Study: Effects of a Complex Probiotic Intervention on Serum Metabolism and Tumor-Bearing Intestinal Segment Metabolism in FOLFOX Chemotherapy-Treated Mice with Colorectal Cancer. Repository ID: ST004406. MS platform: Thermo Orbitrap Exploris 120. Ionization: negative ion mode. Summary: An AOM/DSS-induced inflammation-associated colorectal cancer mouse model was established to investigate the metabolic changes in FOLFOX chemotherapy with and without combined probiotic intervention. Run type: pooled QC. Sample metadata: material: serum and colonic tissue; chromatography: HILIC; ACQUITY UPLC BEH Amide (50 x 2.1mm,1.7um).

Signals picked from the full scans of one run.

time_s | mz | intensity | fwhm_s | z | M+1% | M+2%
125 | 642.339 | 2.6e5 | 6 | - | - | -
125 | 263.058 | 2.1e5 | 5 | - | - | -
125 | 297.206 | 1.8e5 | 5 | - | - | -
125 | 283.255 | 1.7e5 | 5 | - | - | -
125 | 269.978 | 1.4e5 | 5 | - | - | -
125 | 925.747 | 1.4e5 | 4 | - | - | -
125 | 269.086 | 1.3e5 | 5 | - | - | -
126 | 438.297 | 1.2e6 | 3 | - | - | -
126 | 115.020 | 1.0e6 | 6 | - | - | -
126 | 119.946 | 2.8e5 | 17 | - | - | -
126 | 792.593 | 2.3e5 | 5 | - | - | -
126 | 189.054 | 1.9e5 | 3 | - | - | -
126 | 281.238 | 1.9e5 | 3 | - | - | -
126 | 279.039 | 1.9e5 | 3 | - | - | -
126 | 397.071 | 1.8e5 | 3 | - | - | -
126 | 201.801 | 1.7e5 | 5 | - | - | -
126 | 279.998 | 1.7e5 | 5 | - | - | -
126 | 255.821 | 1.5e5 | 7 | - | - | -
126 | 144.066 | 1.9e6 | 2 | - | - | -
126 | 377.195 | 1.3e6 | 3 | - | - | -
126 | 330.202 | 5.6e5 | 4 | - | - | -
126 | 295.190 | 2.5e5 | 5 | - | - | -
126 | 305.142 | 2.4e5 | 4 | - | - | -
126 | 162.956 | 1.7e5 | 7 | - | - | -
126 | 440.191 | 1.6e5 | 2 | - | - | -
126 | 162.939 | 1.4e5 | 30 | - | - | -
126 | 239.076 | 9.2e4 | 5 | - | - | -
127 | 618.339 | 8.5e5 | 3 | 1 | 36 | -
127 | 648.349 | 8.3e5 | 5 | 1 | 34 | -
128 | 295.129 | 6.7e5 | 3 | 1 | 18 | -
128 | 540.271 | 6.1e5 | 3 | 1 | 31 | -
128 | 285.206 | 2.8e5 | 5 | - | - | -
128 | 230.996 | 2.0e5 | 3 | - | - | -
128 | 620.354 | 1.4e5 | 2 | - | - | -
128 | 530.277 | 1.2e5 | 3 | - | - | -
128 | 162.982 | 1.0e5 | 54 | - | - | -
128 | 581.364 | 8.9e4 | 4 | - | - | -
128 | 818.587 | 7.1e4 | 9 | - | - | -
128 | 220.178 | 6.5e4 | 6 | - | - | -
128 | 142.050 | 5.2e5 | 4 | - | - | -
128 | 273.170 | 3.0e5 | 7 | - | - | -
128 | 89.048 | 2.3e5 | 7 | - | - | -
128 | 433.028 | 2.1e5 | 3 | - | - | -
128 | 467.300 | 1.0e5 | 8 | - | - | -
128 | 215.014 | 5.8e4 | 6 | - | - | -
128 | 154.947 | 5.5e4 | 17 | - | - | -
129 | 598.370 | 1.7e6 | 3 | 1 | 32 | 8
129 | 249.078 | 7.3e5 | 4 | - | - | -
129 | 628.381 | 6.7e5 | 3 | 1 | 31 | -
129 | 187.001 | 2.5e5 | 9 | - | - | -
129 | 248.081 | 1.7e5 | 4 | - | - | -
129 | 574.326 | 1.7e5 | 3 | - | - | -
129 | 816.573 | 1.6e5 | 7 | 1 | 43 | -
129 | 762.582 | 1.2e5 | 3 | - | - | -
129 | 165.837 | 1.0e5 | 12 | - | - | -
129 | 233.154 | 9.5e4 | 41 | - | - | -
129 | 121.944 | 7.8e4 | 21 | - | - | -
129 | 186.087 | 5.9e4 | 6 | - | - | -
129 | 864.572 | 5.9e4 | 6 | - | - | -
129 | 83.025 | 5.5e4 | 5 | - | - | -
129 | 271.227 | 5.3e4 | 7 | - | - | -
129 | 219.032 | 4.1e4 | 3 | - | - | -
130 | 141.016 | 1.4e6 | 6 | 1 | 4 | -
130 | 516.271 | 6.5e5 | 3 | 1 | 29 | -
130 | 151.061 | 5.7e5 | 5 | - | - | -
130 | 131.071 | 2.7e5 | 3 | - | - | -
130 | 222.076 | 2.5e5 | 4 | - | - | -
130 | 619.456 | 1.7e5 | 9 | 1 | 48 | -
130 | 136.891 | 1.6e5 | 17 | - | - | -
130 | 281.175 | 1.0e5 | 15 | - | - | -
130 | 844.604 | 9.9e4 | 7 | - | - | -
130 | 243.898 | 9.3e4 | 14 | - | - | -
130 | 624.349 | 9.0e4 | 4 | - | - | -
130 | 99.008 | 7.7e4 | 14 | - | - | -
130 | 243.967 | 7.2e4 | 9 | - | - | -
130 | 247.062 | 5.9e4 | 10 | - | - | -
130 | 170.833 | 4.6e4 | 27 | - | - | -
130 | 138.019 | 3.9e4 | 16 | - | - | -
130 | 101.060 | 3.0e4 | 6 | - | - | -
130 | 418.324 | 2.6e4 | 35 | - | - | -
130 | 155.009 | 9.5e5 | 3 | - | - | -
130 | 111.019 | 5.6e5 | 4 | - | - | -
130 | 296.072 | 5.5e5 | 4 | 1 | 9 | -
130 | 239.986 | 4.5e5 | 3 | - | - | -
130 | 216.980 | 3.7e5 | 4 | - | - | -
130 | 594.339 | 3.4e5 | 4 | 1 | 29 | -
130 | 269.054 | 2.6e5 | 4 | - | - | -
130 | 223.081 | 8.1e4 | 8 | - | - | -
130 | 311.185 | 8.0e4 | 5 | - | - | -
130 | 233.077 | 6.9e4 | 4 | - | - | -
130 | 223.797 | 6.0e4 | 9 | - | - | -
130 | 868.604 | 4.4e4 | 8 | - | - | -
130 | 242.014 | 3.5e4 | 18 | - | - | -
131 | 214.076 | 1.5e6 | 2 | 1 | 10 | 33
131 | 215.053 | 1.1e6 | 3 | 1 | 9 | -
131 | 103.044 | 9.0e5 | 2 | 1 | 5 | 102
131 | 283.190 | 7.2e5 | 5 | 1 | 19 | -
131 | 185.042 | 6.2e5 | 4 | - | - | -
131 | 103.043 | 5.8e5 | 2 | 1 | 8 | -
131 | 231.027 | 5.0e5 | 3 | - | - | -
131 | 445.076 | 3.9e5 | 3 | - | - | -
131 | 103.046 | 3.6e5 | 2 | - | - | -
131 | 103.047 | 2.0e5 | 2 | - | - | -
131 | 305.054 | 1.7e5 | 2 | - | - | -
131 | 291.039 | 1.6e5 | 4 | - | - | -
131 | 271.051 | 1.2e5 | 3 | - | - | -
131 | 508.071 | 9.9e4 | 4 | - | - | -
131 | 118.992 | 7.9e4 | 14 | - | - | -
131 | 643.087 | 6.8e4 | 4 | - | - | -
131 | 286.034 | 6.7e4 | 4 | - | - | -
131 | 88.004 | 6.1e4 | 6 | - | - | -
131 | 157.123 | 5.8e4 | 7 | - | - | -
131 | 148.970 | 5.5e4 | 14 | - | - | -
131 | 250.144 | 4.8e4 | 5 | - | - | -
131 | 143.033 | 4.2e4 | 4 | - | - | -
131 | 199.133 | 3.9e4 | 12 | - | - | -
131 | 153.992 | 3.7e4 | 10 | - | - | -
131 | 224.004 | 3.7e4 | 26 | - | - | -
132 | 570.339 | 1.2e6 | 4 | 1 | 33 | 7
132 | 407.279 | 1.2e6 | 4 | 1 | 24 | -
132 | 147.066 | 3.7e5 | 3 | - | - | -
132 | 607.347 | 3.4e5 | 3 | - | - | -
132 | 261.028 | 2.4e5 | 4 | - | - | -
132 | 600.350 | 2.3e5 | 3 | - | - | -
132 | 277.216 | 1.8e5 | 66 | - | - | -
132 | 245.083 | 1.4e5 | 3 | - | - | -
132 | 129.019 | 1.3e5 | 12 | - | - | -
132 | 103.050 | 1.3e5 | 4 | - | - | -
132 | 193.071 | 1.1e5 | 3 | - | - | -
132 | 596.354 | 1.1e5 | 4 | - | - | -
132 | 573.314 | 1.1e5 | 4 | - | - | -
132 | 546.295 | 8.1e4 | 4 | - | - | -
132 | 169.833 | 5.3e4 | 13 | - | - | -
132 | 604.287 | 5.3e4 | 7 | - | - | -
132 | 223.027 | 5.1e4 | 32 | - | - | -
132 | 160.061 | 5.1e4 | 4 | - | - | -
132 | 145.050 | 3.0e4 | 8 | - | - | -
132 | 161.913 | 2.8e4 | 4 | - | - | -
132 | 311.168 | 2.5e4 | 10 | - | - | -
133 | 189.040 | 1.7e6 | 3 | - | - | -
133 | 255.159 | 5.7e5 | 4 | 1 | 18 | -
133 | 496.303 | 5.4e5 | 3 | 1 | 29 | -
133 | 257.175 | 3.9e5 | 4 | - | - | -
133 | 287.057 | 3.1e5 | 3 | - | - | -
133 | 121.029 | 1.2e5 | 23 | - | - | -
133 | 231.067 | 6.7e4 | 7 | - | - | -
133 | 135.894 | 6.6e4 | 11 | - | - | -
133 | 133.050 | 5.4e4 | 7 | - | - | -
133 | 182.988 | 5.2e4 | 34 | - | - | -
133 | 311.222 | 5.0e4 | 10 | - | - | -
133 | 245.894 | 4.0e4 | 9 | - | - | -
133 | 246.991 | 6.0e5 | 3 | - | - | -
133 | 556.324 | 1.7e5 | 3 | - | - | -
133 | 277.110 | 1.7e5 | 4 | - | - | -
133 | 415.196 | 1.2e5 | 2 | - | - | -
133 | 283.256 | 8.9e4 | 13 | - | - | -
133 | 157.011 | 7.1e4 | 5 | - | - | -
133 | 634.334 | 5.9e4 | 3 | - | - | -
133 | 158.082 | 3.3e4 | 7 | - | - | -
133 | 172.029 | 3.0e4 | 7 | - | - | -
133 | 374.126 | 2.3e4 | 4 | - | - | -
134 | 302.054 | 3.2e5 | 3 | - | - | -
134 | 190.858 | 7.6e4 | 14 | - | - | -
134 | 173.025 | 7.0e4 | 14 | - | - | -
134 | 144.012 | 4.9e4 | 4 | - | - | -
134 | 171.056 | 3.3e4 | 19 | - | - | -
134 | 120.020 | 3.1e4 | 16 | - | - | -
135 | 263.113 | 3.3e5 | 2 | - | - | -
135 | 117.055 | 1.5e5 | 7 | - | - | -
135 | 165.076 | 8.0e4 | 3 | - | - | -
135 | 263.094 | 7.5e4 | 4 | - | - | -
135 | 225.185 | 4.3e4 | 13 | - | - | -
135 | 248.132 | 3.0e4 | 4 | - | - | -
135 | 171.831 | 3.0e4 | 10 | - | - | -
136 | 209.948 | 6.3e5 | 17 | - | - | -
136 | 127.001 | 1.7e5 | 7 | - | - | -
136 | 540.329 | 1.6e5 | 5 | - | - | -
136 | 284.124 | 7.7e4 | 5 | - | - | -
136 | 188.971 | 7.0e4 | 4 | - | - | -
136 | 564.329 | 5.9e4 | 4 | - | - | -
136 | 187.009 | 4.6e4 | 4 | - | - | -
136 | 802.557 | 4.1e4 | 3 | - | - | -
136 | 315.162 | 2.6e4 | 3 | - | - | -
136 | 137.891 | 2.5e4 | 4 | - | - | -
136 | 231.943 | 2.4e4 | 10 | - | - | -
136 | 251.201 | 2.2e4 | 17 | - | - | -
136 | 306.057 | 1.7e6 | 4 | 1 | 10 | -
136 | 242.077 | 7.8e5 | 4 | 1 | 12 | -
136 | 202.987 | 1.9e5 | 6 | - | - | -
136 | 153.030 | 1.7e5 | 4 | - | - | -
136 | 301.020 | 1.5e5 | 4 | - | - | -
136 | 253.144 | 1.5e5 | 7 | - | - | -
136 | 487.130 | 1.3e5 | 3 | - | - | -
136 | 225.926 | 1.2e5 | 19 | - | - | -
136 | 158.118 | 1.2e5 | 4 | - | - | -
136 | 183.040 | 9.3e4 | 4 | - | - | -
136 | 288.083 | 9.0e4 | 3 | - | - | -
136 | 299.076 | 7.3e4 | 4 | - | - | -
136 | 278.054 | 6.1e4 | 3 | - | - | -
136 | 355.075 | 5.7e4 | 4 | - | - | -
